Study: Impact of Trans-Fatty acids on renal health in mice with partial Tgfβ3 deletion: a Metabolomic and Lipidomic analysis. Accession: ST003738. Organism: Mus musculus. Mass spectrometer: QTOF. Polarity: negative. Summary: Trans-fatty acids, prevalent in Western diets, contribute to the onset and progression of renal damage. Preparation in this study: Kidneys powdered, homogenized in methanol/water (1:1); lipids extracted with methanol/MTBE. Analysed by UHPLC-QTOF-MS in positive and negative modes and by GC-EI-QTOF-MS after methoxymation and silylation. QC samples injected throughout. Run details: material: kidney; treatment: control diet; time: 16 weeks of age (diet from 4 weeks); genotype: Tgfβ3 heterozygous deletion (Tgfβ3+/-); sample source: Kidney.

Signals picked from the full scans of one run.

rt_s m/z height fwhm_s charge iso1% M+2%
817 791.588 1.2e3 8 1 72 -
818 814.556 9.9e2 14 - - -
819 907.532 1.4e3 16 - - -
819 838.561 1.3e3 16 - - -
819 165.939 1.2e3 31 - - -
820 966.469 2.0e3 14 1 60 33
820 990.028 1.8e3 12 2 108 -
820 976.423 1.6e3 10 - - -
820 908.524 1.6e3 38 1 54 72
820 221.024 1.3e3 131 - - -
820 146.956 9.7e2 16 - - -
820 696.496 9.0e2 15 - - -
821 892.466 2.0e3 13 1 77 34
821 793.518 1.4e3 44 - - -
821 960.453 1.3e3 15 1 60 -
821 1109.472 1.2e3 40 - - -
821 1065.480 1.2e3 24 1 79 -
821 862.433 1.1e3 14 - - -
821 975.418 1.1e3 12 - - -
821 244.973 8.5e2 19 - - -
822 908.435 3.4e3 13 1 46 29
822 907.430 3.1e3 13 - - -
822 1048.502 2.1e3 23 1 61 -
822 1122.506 1.2e3 13 1 69 -
822 1132.464 9.9e2 20 - - -
822 151.922 9.1e2 25 - - -
823 1054.521 3.4e3 14 1 73 30
823 744.497 2.0e3 23 - - -
823 860.480 1.6e3 8 1 53 -
823 1116.491 1.2e3 16 1 58 -
823 991.031 1.0e3 14 - - -
823 1095.495 9.2e2 29 1 75 -
824 996.490 2.8e3 19 1 70 54
824 936.505 1.7e3 24 1 49 -
824 1013.523 1.6e3 21 1 59 -
824 1110.472 1.1e3 41 - - -
824 327.233 1.0e3 13 - - -
824 1177.460 9.7e2 15 1 76 -
824 1032.529 9.7e2 44 1 60 -
824 166.041 8.9e2 27 - - -
824 984.529 8.8e2 22 - - -
825 980.514 3.5e3 34 1 62 24
825 903.533 2.3e3 23 1 38 -
825 1064.477 1.5e3 19 - - -
825 934.511 1.2e3 37 1 72 -
825 970.507 1.2e3 67 - - -
826 965.536 1.4e3 37 1 67 -
828 922.492 1.7e3 28 1 69 -
828 1029.512 1.1e3 36 - - -
828 933.512 1.0e3 38 - - -
828 908.566 9.5e2 6 - - -
830 373.045 1.4e3 196 - - -
830 68.996 1.0e3 132 - - -
830 953.428 9.4e2 18 - - -
831 1045.935 3.4e3 335 - - -
831 936.452 1.4e3 16 1 54 -
831 1016.478 9.3e2 34 - - -
832 868.465 2.4e3 19 1 74 -
832 720.496 1.9e3 21 - - -
832 836.481 1.9e3 18 1 51 -
832 1024.931 1.3e3 213 - - -
832 1008.527 9.3e2 26 - - -
832 1001.502 9.1e2 16 - - -
832 925.442 9.0e2 15 - - -
832 920.475 9.0e2 23 - - -
833 743.539 2.3e3 47 1 32 -
833 951.420 1.5e3 24 - - -
833 838.433 1.5e3 20 1 63 -
833 225.007 1.5e3 78 - - -
833 1021.047 1.1e3 13 2 91 -
834 942.469 2.0e3 26 - - -
834 1000.942 1.6e3 243 - - -
835 979.507 2.2e3 36 - - -
835 937.609 1.7e3 15 1 60 -
835 872.486 1.2e3 16 1 58 -
835 255.233 1.0e3 35 - - -
835 97.932 8.9e2 35 - - -
836 303.233 1.9e3 19 - - -
836 854.524 1.9e3 23 1 55 -
836 932.510 1.6e3 42 - - -
836 952.424 1.4e3 24 - - -
836 886.513 1.4e3 18 - - -
836 852.488 1.4e3 14 - - -
836 1520.069 9.3e2 13 - - -
836 858.460 9.2e2 16 - - -
837 878.528 2.9e3 27 - - -
837 1000.042 1.5e3 15 1 59 -
837 1023.540 1.1e3 13 - - -
838 1000.522 1.8e3 24 - - -
838 981.940 1.1e3 316 - - -
838 973.494 1.0e3 33 - - -
838 209.928 9.1e2 90 - - -
839 948.492 1.3e3 42 - - -
840 817.536 1.5e3 35 - - -
840 943.473 1.2e3 22 - - -
840 1023.046 1.1e3 13 1 62 -
840 889.127 9.8e2 28 - - -
840 909.522 8.7e2 28 - - -
841 939.536 1.9e3 38 - - -
841 957.519 1.3e3 41 - - -
841 708.497 1.0e3 18 - - -
842 1003.510 2.6e3 32 1 68 -
842 1031.528 1.4e3 29 - - -
842 989.519 9.7e2 29 - - -
842 1085.472 9.5e2 37 - - -
843 584.525 2.9e3 12 1 42 -
843 1024.507 1.4e3 43 1 71 -
843 123.004 1.1e3 108 - - -
843 897.554 1.0e3 26 - - -
843 339.988 1.0e3 86 - - -
843 683.443 9.4e2 8 - - -
844 940.538 1.8e3 31 1 43 -
844 879.529 1.4e3 30 - - -
844 886.523 1.1e3 8 - - -
845 816.532 2.7e3 30 - - -
845 736.549 1.5e3 35 - - -
845 974.489 1.4e3 27 - - -
845 1007.527 9.7e2 36 - - -
845 108.988 9.5e2 38 - - -
845 244.973 9.1e2 12 - - -
846 972.491 1.8e3 29 - - -
846 806.569 1.3e3 16 - - -
846 794.520 1.2e3 48 - - -
846 916.443 1.1e3 17 - - -
846 459.002 1.1e3 55 - - -
846 901.482 8.9e2 27 - - -
847 1030.520 2.1e3 28 - - -
847 907.515 1.2e3 11 - - -
847 1040.480 1.1e3 32 1 73 75
847 915.449 1.1e3 25 - - -
847 144.897 9.4e2 66 - - -
848 818.530 1.4e3 28 - - -
848 533.021 1.0e3 61 - - -
849 906.487 1.8e3 16 1 61 -
849 163.923 1.6e3 135 - - -
849 126.881 9.8e2 27 - - -
849 608.525 9.8e2 14 - - -
850 1013.050 2.3e3 12 2 142 -
850 105.014 1.8e3 86 - - -
850 1006.520 1.4e3 40 - - -
850 254.935 1.0e3 20 - - -
850 607.039 1.0e3 63 - - -
850 893.086 8.8e2 26 - - -
851 180.986 3.2e3 12 - - -
851 1036.047 1.9e3 4 2 84 -
851 281.007 1.8e3 15 - - -
851 962.138 1.1e3 100 1 74 -
851 352.856 9.8e2 16 - - -
851 166.866 9.1e2 23 - - -
852 872.550 2.4e3 39 1 32 -
852 1036.993 1.1e3 122 - - -
852 950.488 1.1e3 44 - - -
852 299.937 1.0e3 63 - - -
853 798.560 1.2e3 17 1 56 -
853 243.889 9.0e2 14 - - -
853 894.083 8.9e2 58 - - -
854 814.500 1.8e3 13 - - -
856 992.481 2.0e3 32 1 72 -
856 918.478 1.7e3 21 1 85 -
856 1002.439 1.4e3 11 1 53 51
856 1061.474 8.9e2 27 - - -
857 933.447 2.9e3 11 - - -
857 810.554 2.4e3 35 1 50 -
857 672.496 2.2e3 14 1 52 -
857 1001.436 1.3e3 11 - - -
857 986.466 1.3e3 15 1 73 -
857 815.505 1.2e3 13 - - -
857 327.233 9.0e2 23 - - -
857 989.530 8.8e2 9 - - -
857 181.926 8.6e2 8 - - -
858 934.452 3.1e3 13 1 45 -
858 819.541 1.8e3 31 1 60 -
858 886.502 1.8e3 14 - - -
858 888.447 1.3e3 19 1 50 -
859 944.562 2.9e3 18 1 59 -
859 828.094 2.1e3 50 - - -
860 836.552 3.0e3 17 - - -
860 160.892 9.5e2 33 - - -
860 293.987 8.6e2 65 - - -
861 299.027 2.1e3 207 1 28 -
861 862.586 1.6e3 23 - - -
861 928.556 1.0e3 14 - - -
862 876.499 1.9e3 16 - - -
864 912.522 1.6e3 31 1 60 -
864 864.448 1.6e3 18 - - -
864 885.448 1.2e3 16 - - -
864 1036.470 9.7e2 24 - - -
865 894.480 2.5e3 22 1 73 -
865 926.499 2.0e3 34 - - -
865 977.435 1.5e3 22 - - -
865 884.477 8.7e2 4 - - -
866 834.627 1.2e3 16 1 55 -
866 877.502 9.8e2 18 - - -
866 941.526 9.3e2 11 - - -
866 941.477 9.3e2 12 - - -
866 822.481 8.8e2 14 - - -
866 951.457 8.6e2 8 - - -
867 862.499 2.1e3 28 1 68 58
867 769.534 2.1e3 28 - - -
867 831.528 1.5e3 31 - - -
867 886.452 1.0e3 13 - - -
867 865.451 8.9e2 14 - - -
868 962.467 1.7e3 24 1 55 36
868 978.440 1.6e3 24 1 59 -
868 927.498 1.2e3 23 - - -
868 946.496 9.9e2 24 1 77 -
868 851.491 8.7e2 21 1 78 -
869 836.571 2.5e3 7 - - -
869 968.484 2.3e3 26 1 71 -
869 878.507 1.6e3 22 - - -
869 911.527 1.2e3 29 - - -
869 1046.428 9.2e2 23 - - -
869 149.907 8.5e2 10 - - -
870 955.508 2.8e3 30 1 79 -
870 896.476 1.2e3 20 - - -
870 1029.520 1.1e3 31 - - -
871 898.506 1.8e3 20 - - -
871 255.233 1.1e3 75 - - -
872 850.491 1.6e3 34 - - -
872 977.506 1.0e3 28 - - -
872 958.528 9.7e2 45 - - -
872 966.514 9.5e2 15 - - -
873 830.526 3.2e3 18 - - -
873 909.520 1.3e3 21 - - -
873 1037.475 1.2e3 33 1 84 -
873 1012.544 9.9e2 32 - - -
873 1105.462 9.9e2 26 1 74 -
873 198.966 8.8e2 23 - - -
874 982.520 3.1e3 62 1 65 -
874 74.991 9.7e2 59 - - -
874 880.533 9.7e2 16 - - -
874 966.490 9.1e2 24 - - -
874 781.953 9.0e2 162 - - -
875 759.504 1.1e3 41 - - -
875 210.949 1.0e3 20 - - -
875 941.510 1.0e3 17 - - -
876 988.548 2.1e3 30 1 58 -
876 964.542 1.8e3 75 1 67 -
876 253.919 1.7e3 114 - - -
876 1044.490 1.2e3 36 1 53 -
877 1050.505 1.3e3 66 1 67 -
877 1005.518 1.2e3 25 - - -
877 904.534 1.1e3 35 - - -
877 811.538 9.0e2 11 - - -
878 976.503 1.7e3 36 - - -
878 892.539 1.2e3 35 - - -
878 252.996 1.0e3 52 - - -
878 1060.467 9.6e2 34 - - -
878 960.526 9.2e2 29 - - -
879 991.036 3.2e3 12 2 122 -
879 860.506 1.3e3 12 - - -
879 928.491 1.1e3 37 - - -
880 447.064 9.3e2 100 - - -
880 1032.532 8.7e2 24 - - -
880 994.485 8.6e2 36 - - -
880 828.479 8.5e2 48 - - -
881 950.477 2.0e3 15 1 72 -
881 1014.042 1.3e3 14 1 72 -
882 892.441 2.9e3 13 1 41 -
882 858.528 2.2e3 8 - - -
882 922.566 1.4e3 27 - - -
882 959.425 1.0e3 11 - - -
883 804.478 2.6e3 24 1 45 -
883 758.500 2.2e3 41 - - -
883 728.523 1.6e3 16 1 46 -
883 876.477 1.6e3 14 1 86 -
883 829.095 1.5e3 23 - - -
883 960.431 1.3e3 12 1 59 -
883 944.461 1.2e3 14 1 54 -
883 844.485 1.2e3 6 - - -
883 140.900 1.0e3 58 - - -
883 866.580 8.8e2 18 - - -
884 891.436 2.7e3 13 - - -
884 977.132 2.6e3 65 - - -
884 327.233 1.3e3 16 - - -
884 126.881 9.4e2 19 - - -
884 915.591 8.6e2 11 - - -
884 1012.450 8.6e2 8 - - -
885 1018.466 9.2e2 13 - - -
885 254.936 8.7e2 41 - - -
885 447.978 8.5e2 16 - - -
886 125.873 2.9e3 29 - - -
886 820.505 1.9e3 19 1 50 -
886 893.551 1.9e3 19 - - -
886 797.530 1.2e3 54 - - -
886 310.965 1.2e3 66 - - -
886 846.437 1.0e3 40 - - -
886 132.867 8.9e2 15 - - -
886 255.010 8.6e2 14 - - -
887 967.102 9.8e2 102 - - -
888 902.580 1.6e3 16 1 64 -
888 1004.043 1.5e3 12 2 121 -
888 150.010 1.0e3 210 - - -
889 1005.532 9.6e2 8 - - -
890 920.464 1.3e3 15 1 64 -
890 988.456 9.0e2 6 - - -
891 852.478 2.0e3 15 - - -
891 822.438 1.2e3 12 1 64 -
892 926.481 2.3e3 14 1 64 -
892 853.470 1.5e3 16 - - -
892 936.431 1.5e3 12 1 46 -
893 225.007 1.3e3 33 - - -
893 303.233 1.3e3 16 - - -
893 885.489 9.3e2 10 - - -
894 780.470 9.2e2 9 - - -
895 786.562 1.6e3 26 - - -
895 935.430 1.2e3 16 - - -
895 68.996 9.2e2 4 - - -
896 976.131 2.7e3 85 - - -
897 977.533 3.1e3 21 1 65 30
897 1012.542 9.6e2 14 - - -
897 999.531 8.7e2 29 - - -
897 847.442 8.6e2 29 - - -
897 857.532 8.5e2 5 - - -
898 785.513 1.7e3 29 - - -
898 787.567 1.1e3 16 - - -
899 1040.539 2.2e3 36 - - -
899 950.555 1.1e3 41 1 69 -
899 1035.525 9.8e2 28 - - -
899 1045.519 9.6e2 18 - - -
900 981.521 1.9e3 37 - - -
900 795.545 1.7e3 56 - - -
900 1095.492 1.0e3 36 1 62 -
901 966.537 2.4e3 34 1 66 45
901 381.233 9.0e2 21 - - -
902 1013.529 2.5e3 30 1 62 -
902 856.545 1.8e3 13 - - -
903 700.523 2.0e3 28 - - -
904 1008.534 1.5e3 41 1 84 39
904 1041.546 1.4e3 42 1 49 -
904 1002.517 1.1e3 37 1 60 -
904 1018.493 9.1e2 37 - - -
904 1018.539 8.6e2 11 - - -
905 923.630 2.7e3 11 1 56 -
905 884.590 1.3e3 15 - - -
905 922.522 9.1e2 12 1 70 -
906 984.472 1.8e3 21 - - -
906 984.515 1.3e3 22 - - -
906 950.507 1.2e3 67 1 65 -
906 1090.509 1.1e3 24 - - -
906 929.535 9.8e2 14 1 84 -
908 934.527 1.5e3 37 - - -
908 1053.457 1.4e3 27 - - -
908 734.497 1.1e3 34 - - -
908 882.607 9.9e2 29 - - -
908 1102.511 9.2e2 33 - - -
908 890.548 8.8e2 38 - - -
909 816.614 1.4e3 9 - - -
909 857.546 9.8e2 12 - - -
911 1021.522 3.5e3 25 1 60 34
911 801.611 2.1e3 27 1 68 -
911 1015.514 1.6e3 25 - - -
911 1088.923 1.6e3 426 - - -
911 1121.446 1.0e3 26 1 63 -
911 1017.501 9.7e2 25 - - -
912 970.480 1.4e3 17 - - -
912 1052.459 1.2e3 28 - - -
912 1030.473 1.0e3 32 1 83 -
912 906.507 9.3e2 19 - - -
912 873.458 9.1e2 14 - - -
913 918.456 2.9e3 17 1 50 45
913 917.451 2.8e3 16 - - -
913 985.471 2.6e3 22 1 63 44
913 902.490 1.7e3 16 - - -
913 1089.508 1.3e3 25 - - -
913 830.495 9.9e2 21 - - -
914 1016.506 1.5e3 28 - - -
914 870.538 1.4e3 13 - - -
914 1004.688 9.8e2 15 1 94 -
914 159.982 9.7e2 19 - - -
915 976.494 2.4e3 19 - - -
915 692.478 1.2e3 9 - - -
915 872.456 1.2e3 26 - - -
915 226.026 1.0e3 149 - - -
916 1140.760 1.5e3 13 1 68 -
916 835.562 1.3e3 15 - - -
916 870.505 1.2e3 10 - - -
918 903.484 1.5e3 17 - - -
918 1027.544 1.4e3 15 - - -
918 1054.458 8.9e2 18 - - -
918 146.956 8.6e2 8 - - -
919 834.569 2.9e3 15 - - -
919 97.931 1.0e3 37 - - -
921 1004.045 2.8e3 13 2 116 -
921 893.453 1.5e3 12 - - -
921 979.130 1.2e3 87 - - -
921 1027.049 1.1e3 13 1 85 -
922 884.503 2.8e3 15 - - -
922 857.573 1.1e3 12 - - -
922 896.551 1.1e3 9 - - -
922 126.881 1.0e3 13 - - -
922 821.637 9.2e2 13 - - -
923 928.562 1.8e3 17 1 61 -
923 894.458 1.4e3 15 1 56 -
923 254.936 9.3e2 20 - - -
923 132.867 8.6e2 37 - - -
924 674.512 3.1e3 13 1 44 -
924 709.474 9.4e2 22 - - -
924 92.922 9.3e2 17 - - -
925 978.130 2.2e3 81 - - -
